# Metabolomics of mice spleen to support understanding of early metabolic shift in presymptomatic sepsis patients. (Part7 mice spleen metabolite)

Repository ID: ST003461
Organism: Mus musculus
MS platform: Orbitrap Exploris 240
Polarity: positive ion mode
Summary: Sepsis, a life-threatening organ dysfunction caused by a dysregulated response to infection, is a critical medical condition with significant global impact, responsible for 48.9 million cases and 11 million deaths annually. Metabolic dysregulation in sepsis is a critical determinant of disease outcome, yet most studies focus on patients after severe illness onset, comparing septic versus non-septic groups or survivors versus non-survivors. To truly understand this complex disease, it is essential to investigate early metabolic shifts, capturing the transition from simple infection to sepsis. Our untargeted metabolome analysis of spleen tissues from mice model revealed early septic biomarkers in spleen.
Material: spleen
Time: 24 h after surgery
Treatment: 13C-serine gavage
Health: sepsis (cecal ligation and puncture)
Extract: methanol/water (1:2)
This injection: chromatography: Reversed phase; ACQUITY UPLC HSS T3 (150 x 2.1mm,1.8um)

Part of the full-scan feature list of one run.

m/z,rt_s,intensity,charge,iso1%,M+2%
480.261,387,5.2e5,-,-,-
529.939,387,5.0e5,-,-,-
444.318,387,4.1e5,-,-,-
647.367,387,4.0e5,-,-,-
318.203,387,3.9e5,-,-,-
470.297,387,3.3e5,-,-,-
383.229,387,3.2e5,-,-,-
234.134,388,3.3e6,-,-,-
763.398,388,1.6e6,-,-,-
421.256,388,1.5e6,-,-,-
494.258,388,1.1e6,-,-,-
334.140,388,1.0e6,-,-,-
579.916,388,6.9e5,-,-,-
579.516,388,6.4e5,-,-,-
491.575,388,6.2e5,-,-,-
803.104,388,6.1e5,-,-,-
705.390,388,4.8e5,3,133,-
474.262,388,4.4e5,-,-,-
596.834,388,1.9e6,-,-,-
316.223,388,1.4e6,-,-,-
596.584,388,1.4e6,2,114,-
644.340,388,1.3e6,2,87,-
652.854,388,1.2e6,2,86,-
650.810,388,7.2e5,-,-,-
600.824,388,6.5e5,-,-,-
570.294,388,5.9e5,-,-,-
583.835,388,5.8e5,-,-,-
778.110,388,4.4e5,-,-,-
583.377,388,4.4e5,2,79,-
568.293,388,3.4e5,-,-,-
734.407,388,3.1e5,-,-,-
314.090,389,2.2e6,-,-,-
573.817,389,2.2e6,2,61,-
159.092,389,1.8e6,-,-,-
567.290,389,1.6e6,3,93,-
818.789,389,1.5e6,3,112,-
726.627,389,8.8e5,-,-,-
718.880,389,7.7e5,-,-,-
346.137,389,6.4e5,-,-,-
117.070,389,6.0e5,-,-,-
324.155,389,6.0e5,-,-,-
850.431,389,5.8e5,-,-,-
726.125,389,5.6e5,-,-,-
267.168,389,5.5e5,-,-,-
612.320,389,5.3e5,3,104,-
440.251,389,5.2e5,-,-,-
249.127,389,5.0e5,-,-,-
685.716,389,4.5e5,3,90,-
429.234,389,3.6e5,-,-,-
536.307,389,3.5e5,3,120,-
359.228,389,3.4e5,-,-,-
609.307,390,3.1e6,1,34,-
356.161,390,1.5e6,-,-,-
185.128,390,1.4e6,-,-,-
768.652,390,6.7e5,2,114,-
732.367,390,6.7e5,-,-,-
504.796,390,6.2e5,-,-,-
848.810,390,6.2e5,3,113,-
582.290,390,4.8e5,-,-,-
553.776,390,3.6e5,-,-,-
772.902,390,3.6e5,-,-,-
671.736,390,3.5e5,3,94,-
616.335,390,3.3e5,-,-,-
910.831,390,3.2e5,-,-,-
569.377,390,2.3e6,-,-,-
538.269,390,2.0e6,1,30,-
373.281,390,1.8e6,-,-,-
776.103,390,1.1e6,3,129,-
559.672,390,9.5e5,3,78,-
748.134,390,9.2e5,2,80,-
316.127,390,8.3e5,-,-,-
421.212,390,8.0e5,-,-,-
104.053,390,6.5e5,-,-,-
747.884,390,6.4e5,2,119,-
777.104,390,5.8e5,-,-,-
657.324,390,5.6e5,2,69,-
585.831,390,5.3e5,2,81,-
545.771,390,4.3e5,2,66,-
794.165,390,3.4e5,-,-,-
350.172,390,3.0e5,-,-,-
227.175,391,2.3e6,-,-,-
528.936,391,1.9e6,3,99,-
540.282,391,1.8e6,-,-,-
320.124,391,1.3e6,-,-,-
790.661,391,1.3e6,-,-,-
646.034,391,1.3e6,3,132,-
790.912,391,8.5e5,-,-,-
600.337,391,8.5e5,3,61,-
792.899,391,7.1e5,2,91,-
674.405,391,6.0e5,2,91,-
799.781,391,4.8e5,3,128,-
791.162,391,4.6e5,-,-,-
632.931,391,3.4e5,-,-,-
401.287,392,3.3e6,1,21,-
387.260,392,3.2e6,-,-,-
309.145,392,2.5e6,-,-,-
533.348,392,2.5e6,2,55,-
166.086,392,1.9e6,-,-,-
72.081,392,1.4e6,-,-,-
618.098,392,1.3e6,-,-,-
823.460,392,1.1e6,3,144,-
617.847,392,1.1e6,2,95,-
528.683,392,8.1e5,-,-,-
409.242,392,7.4e5,-,-,-
288.192,392,6.4e5,-,-,-
446.259,392,6.0e5,-,-,-
174.149,392,5.4e5,-,-,-
495.293,392,5.1e5,-,-,-
505.296,392,3.4e5,-,-,-
626.811,392,3.1e5,2,86,-
770.918,392,3.3e6,2,55,-
770.668,392,2.3e6,2,135,-
614.076,392,2.3e6,2,38,-
614.327,392,1.9e6,-,-,-
451.219,392,1.7e6,1,26,-
613.826,392,1.5e6,1,27,-
818.099,392,1.1e6,3,145,-
617.137,392,1.1e6,-,-,-
666.097,392,1.0e6,3,61,-
702.838,392,8.2e5,-,-,-
702.587,392,8.1e5,2,104,-
926.136,392,7.2e5,-,-,-
334.732,392,6.7e5,-,-,-
617.338,392,6.5e5,-,-,-
887.458,392,6.0e5,3,124,-
665.846,392,5.9e5,2,129,-
674.081,392,5.6e5,-,-,-
673.830,392,5.4e5,2,98,-
528.482,392,5.3e5,-,-,-
551.889,392,5.2e5,-,-,-
571.962,392,5.0e5,-,-,-
693.872,392,4.9e5,2,89,-
926.471,392,4.6e5,-,-,-
73.429,392,4.3e5,-,-,-
73.373,392,4.3e5,-,-,-
718.039,392,4.2e5,-,-,-
898.439,392,4.1e5,-,-,-
324.189,392,4.0e5,-,-,-
416.250,392,3.8e5,-,-,-
529.084,392,3.6e5,-,-,-
776.163,392,3.5e5,-,-,-
487.289,392,3.5e5,-,-,-
642.833,393,2.8e6,2,44,-
642.583,393,2.3e6,2,104,-
631.717,393,1.8e6,3,97,-
381.724,393,1.5e6,2,38,-
694.852,393,9.8e5,2,60,-
856.440,393,9.0e5,3,143,-
694.602,393,8.1e5,2,94,-
569.402,393,7.5e5,-,-,-
503.324,393,6.0e5,-,-,-
551.688,393,5.7e5,-,-,-
449.240,393,5.4e5,-,-,-
528.884,393,5.1e5,-,-,-
762.440,393,3.4e5,-,-,-
486.256,393,3.4e5,-,-,-
285.124,393,1.6e6,-,-,-
320.161,393,1.6e6,-,-,-
164.074,393,1.4e6,-,-,-
347.172,393,1.2e6,-,-,-
580.294,393,1.0e6,3,91,-
345.213,393,7.2e5,-,-,-
435.211,393,5.2e5,-,-,-
372.202,393,4.3e5,-,-,-
735.907,393,3.3e5,-,-,-
334.176,394,3.0e6,1,17,-
651.917,394,1.8e6,2,87,-
253.152,394,1.7e6,-,-,-
434.947,394,1.7e6,3,78,-
575.778,394,1.3e6,-,-,-
364.187,394,1.3e6,1,18,-
369.153,394,1.1e6,-,-,-
513.274,394,9.6e5,-,-,-
554.986,394,8.7e5,3,55,-
557.649,394,8.5e5,3,84,-
836.472,394,5.0e5,-,-,-
540.259,395,2.9e6,2,50,-
273.121,395,2.9e6,-,-,-
132.102,395,2.3e6,-,-,-
120.081,395,2.3e6,-,-,-
282.142,395,2.2e6,1,11,-
656.349,395,1.3e6,2,68,-
774.422,395,1.1e6,-,-,-
483.238,395,1.1e6,-,-,-
201.123,395,8.7e5,-,-,-
354.200,395,8.3e5,-,-,-
327.137,395,6.7e5,-,-,-
619.742,395,5.2e5,-,-,-
619.939,395,4.9e5,-,-,-
716.893,395,4.3e5,-,-,-
716.642,395,4.2e5,-,-,-
318.202,395,4.1e5,-,-,-
479.250,395,3.6e5,-,-,-
495.318,395,2.1e6,-,-,-
727.422,395,1.3e6,2,64,-
377.185,395,1.0e6,-,-,-
295.165,395,7.7e5,-,-,-
130.086,395,7.6e5,-,-,-
738.401,395,7.2e5,-,-,-
542.799,395,5.7e5,-,-,-
774.172,395,5.5e5,2,140,-
738.148,395,4.5e5,-,-,-
472.325,395,4.5e5,-,-,-
359.229,395,4.4e5,-,-,-
566.984,395,3.9e5,3,97,-
564.829,395,3.7e5,-,-,-
267.168,396,2.8e6,1,14,-
699.417,396,2.6e6,2,79,-
415.219,396,2.3e6,-,-,-
655.396,396,2.1e6,3,112,-
458.309,396,1.9e6,-,-,-
644.909,396,1.7e6,2,82,-
430.275,396,1.3e6,3,64,-
302.207,396,1.1e6,-,-,-
288.192,396,1.1e6,-,-,-
492.814,396,9.8e5,-,-,-
418.551,396,9.5e5,3,46,-
466.613,396,8.9e5,3,75,-
658.816,396,8.2e5,2,73,-
489.274,396,6.6e5,-,-,-
384.190,396,6.3e5,-,-,-
490.286,396,5.2e5,-,-,-
187.108,396,4.6e5,-,-,-
686.406,396,4.2e5,-,-,-
134.081,396,4.0e5,-,-,-
296.158,397,2.4e6,-,-,-
256.166,397,2.3e6,-,-,-
257.150,397,2.3e6,-,-,-
385.245,397,2.1e6,-,-,-
440.191,397,2.0e6,1,21,-
630.805,397,1.8e6,2,74,-
68.869,397,1.4e6,-,-,-
646.773,397,1.1e6,2,70,-
642.350,397,1.1e6,-,-,-
368.161,397,9.7e5,-,-,-
68.925,397,9.7e5,-,-,-
336.192,397,9.3e5,1,20,-
642.100,397,8.9e5,2,99,-
331.989,397,8.3e5,3,86,-
395.263,397,8.0e5,-,-,-
650.706,397,7.7e5,3,111,-
592.838,397,7.5e5,2,74,-
572.341,397,7.1e5,-,-,-
358.174,397,4.9e5,-,-,-
454.766,397,3.7e5,-,-,-
498.339,397,3.6e5,-,-,-
68.980,397,3.6e5,-,-,-
646.272,397,3.4e5,-,-,-
199.180,397,3.2e5,-,-,-
657.765,397,3.1e5,-,-,-
316.223,397,3.3e6,1,18,-
338.205,397,8.7e5,-,-,-
557.329,397,8.0e5,1,36,-
405.216,397,7.3e5,-,-,-
407.228,397,6.5e5,1,39,-
495.767,397,5.8e5,-,-,-
855.798,397,5.6e5,3,115,-
533.660,397,4.6e5,3,119,-
739.095,397,4.5e5,-,-,-
397.748,398,1.1e6,2,43,-
399.260,398,7.6e5,-,-,-
776.589,398,6.4e5,-,-,-
173.128,398,4.2e5,-,-,-
739.376,398,4.2e5,-,-,-
781.787,398,3.9e5,-,-,-
392.218,399,2.1e6,1,23,-
687.885,399,1.6e6,2,50,-
687.634,399,9.8e5,2,118,-
447.227,399,7.4e5,3,85,-
350.205,399,7.1e5,-,-,-
212.118,399,6.6e5,-,-,-
710.084,399,5.8e5,-,-,-
776.733,399,5.5e5,-,-,-
732.091,399,5.1e5,-,-,-
906.019,399,4.9e5,-,-,-
753.865,399,4.6e5,-,-,-
783.733,399,3.7e5,-,-,-
466.290,399,3.5e5,-,-,-
916.843,399,3.4e5,-,-,-
685.312,399,3.2e5,2,93,-
681.327,399,3.2e5,-,-,-
674.321,399,3.2e6,2,85,-
631.844,399,2.8e6,-,-,-
73.704,399,2.2e6,-,-,-
642.373,399,2.1e6,2,61,-
690.289,399,2.1e6,2,60,-
631.594,399,2.0e6,2,102,-
698.849,399,1.8e6,2,72,-
73.760,399,1.7e6,-,-,-
841.789,399,1.6e6,3,137,-
277.118,399,1.3e6,-,-,-
336.138,399,1.2e6,-,-,-
430.302,399,1.2e6,-,-,-
362.211,399,8.9e5,-,-,-
676.891,399,7.4e5,-,-,-
508.274,399,7.0e5,-,-,-
689.787,399,6.9e5,-,-,-
799.674,399,6.2e5,2,65,-
413.276,399,6.2e5,-,-,-
701.280,399,5.9e5,2,67,-
906.157,399,5.9e5,-,-,-
799.926,399,4.5e5,-,-,-
466.235,399,4.1e5,-,-,-
754.008,399,4.1e5,-,-,-
585.320,399,3.6e5,-,-,-
793.884,399,3.6e5,-,-,-
899.684,399,3.5e5,-,-,-
73.703,399,3.4e5,-,-,-
375.203,400,2.6e6,1,20,-
225.121,400,2.3e6,-,-,-
604.984,400,2.1e6,3,107,-
486.292,400,1.9e6,-,-,-
290.150,400,1.9e6,-,-,-
382.245,400,1.6e6,1,24,-
240.096,400,1.2e6,-,-,-
632.346,400,9.9e5,-,-,-
719.898,400,8.1e5,2,109,-
575.778,400,8.0e5,-,-,-
171.113,400,7.9e5,-,-,-
532.371,400,6.4e5,-,-,-
443.250,400,5.5e5,-,-,-
243.134,400,4.8e5,-,-,-
680.120,400,4.3e5,-,-,-
679.868,400,4.1e5,-,-,-
918.473,401,2.6e6,3,122,-
956.816,401,2.2e6,3,130,-
720.149,401,8.9e5,2,62,-
651.345,401,8.8e5,-,-,-
566.275,401,7.4e5,2,64,-
590.969,401,7.1e5,3,120,-
589.018,401,5.9e5,3,116,-
510.328,401,5.8e5,-,-,-
560.845,401,5.5e5,-,-,-
466.272,401,5.0e5,-,-,-
421.243,401,4.6e5,-,-,-
241.094,401,2.6e6,1,10,-
267.134,401,2.6e6,-,-,-
813.679,401,2.2e6,1,74,-
160.076,401,2.1e6,-,-,-
461.333,401,1.8e6,-,-,-
185.128,401,1.6e6,-,-,-
157.133,401,1.3e6,-,-,-
710.906,401,1.3e6,2,87,-
267.168,401,1.1e6,-,-,-
289.116,401,6.7e5,-,-,-
812.819,401,5.5e5,-,-,-
609.990,401,5.0e5,-,-,-
332.218,402,1.2e6,-,-,-
480.251,402,9.8e5,2,62,-
366.202,402,8.6e5,-,-,-
789.410,402,7.3e5,-,-,-
788.909,402,4.6e5,-,-,-
104.053,402,4.3e5,-,-,-
285.122,402,3.9e5,-,-,-
554.811,402,3.9e5,-,-,-
373.187,402,3.7e5,-,-,-
275.160,403,2.7e6,-,-,-
664.105,403,1.6e6,2,46,-
419.209,403,8.9e5,2,43,-
749.158,403,6.6e5,2,45,-
749.410,403,6.0e5,-,-,-
412.210,403,4.8e5,-,-,-
884.803,403,4.3e5,3,162,-
606.372,403,4.0e5,-,-,-
73.065,403,4.0e5,-,-,-
397.185,403,3.9e5,-,-,-
295.114,403,3.9e5,-,-,-
267.180,403,3.6e5,-,-,-
257.150,403,3.2e6,1,13,-
520.333,403,2.6e6,1,22,-
582.786,403,2.1e6,2,57,-
237.123,403,1.7e6,-,-,-
309.181,403,1.1e6,1,17,-
817.685,403,9.3e5,-,-,-
259.105,403,8.7e5,-,-,-
817.434,403,8.7e5,2,67,-
527.314,403,8.3e5,2,57,-
275.113,403,6.8e5,1,14,-
817.183,403,5.3e5,1,46,-
654.148,403,4.8e5,-,-,-
229.154,403,4.0e5,-,-,-
654.349,403,3.9e5,-,-,-
799.423,403,3.4e5,-,-,-
628.664,403,3.2e5,3,114,-
318.181,404,2.7e6,-,-,-
407.265,404,2.1e6,1,22,-
649.380,404,1.9e6,2,74,-
400.184,404,1.6e6,1,22,-
453.282,404,7.9e5,-,-,-
357.214,404,6.2e5,-,-,-
612.698,404,4.9e5,3,129,-
186.149,404,4.6e5,-,-,-
240.180,404,4.0e5,-,-,-
473.279,404,3.7e5,-,-,-
713.422,404,3.7e5,-,-,-
306.191,404,3.2e5,-,-,-
243.170,405,2.8e6,1,13,-
490.246,405,2.1e6,2,49,-
283.126,405,9.5e5,-,-,-
492.318,405,7.4e5,1,43,-
